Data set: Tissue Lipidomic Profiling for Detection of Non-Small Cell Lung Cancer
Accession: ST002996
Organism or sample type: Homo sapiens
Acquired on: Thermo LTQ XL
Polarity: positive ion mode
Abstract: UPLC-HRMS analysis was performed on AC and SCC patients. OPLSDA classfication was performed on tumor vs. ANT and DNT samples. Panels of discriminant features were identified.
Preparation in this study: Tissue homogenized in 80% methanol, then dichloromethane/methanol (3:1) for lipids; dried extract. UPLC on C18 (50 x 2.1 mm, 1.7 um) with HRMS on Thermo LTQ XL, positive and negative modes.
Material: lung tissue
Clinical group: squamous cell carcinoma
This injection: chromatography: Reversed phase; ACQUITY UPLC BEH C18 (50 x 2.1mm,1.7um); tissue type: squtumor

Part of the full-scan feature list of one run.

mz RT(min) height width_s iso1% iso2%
126.0856 12.58 5.4e5 24 - -
828.6903 12.60 5.1e6 22 - -
660.5040 12.60 2.6e6 25 - -
656.6184 12.60 2.2e6 20 - -
721.5064 12.60 1.4e6 33 - -
666.6385 12.60 1.4e6 21 40 -
962.7122 12.60 1.0e6 24 - -
621.5449 12.60 1.0e6 32 - -
944.7046 12.60 9.2e5 32 - -
651.5676 12.60 7.0e5 25 - -
481.3118 12.60 6.9e5 21 - -
360.1499 12.60 6.1e5 25 - -
705.6178 12.60 6.1e5 15 - -
452.3215 12.62 4.4e6 126 - -
167.0127 12.62 1.3e6 113 - -
270.3154 12.62 1.2e6 68 - -
269.2110 12.62 8.9e5 46 - -
590.5590 12.62 8.6e5 17 - -
896.6372 12.62 7.1e5 21 - -
264.2685 12.62 6.4e5 27 - -
641.5107 12.62 5.4e5 15 - -
228.1957 12.64 2.1e6 59 - -
124.0871 12.64 1.3e6 67 - -
880.6784 12.64 7.9e5 35 - -
358.3678 12.64 6.8e5 59 - -
606.5808 12.64 6.1e5 12 - -
406.3290 12.66 7.4e6 54 - -
664.4564 12.66 4.6e6 98 - -
919.6966 12.66 2.9e6 34 40 -
480.3083 12.66 1.8e6 27 - -
391.2842 12.66 8.9e5 14 - -
104.0710 12.66 6.8e5 25 - -
365.1052 12.67 4.1e6 40 - -
453.3251 12.67 1.4e6 31 - -
1090.7599 12.67 8.7e5 16 - -
162.0760 12.67 7.5e5 9 - -
1187.7502 12.67 7.1e5 21 - -
600.5065 12.67 6.2e5 9 - -
173.1172 12.67 5.2e5 8 - -
906.6027 12.67 5.0e5 22 - -
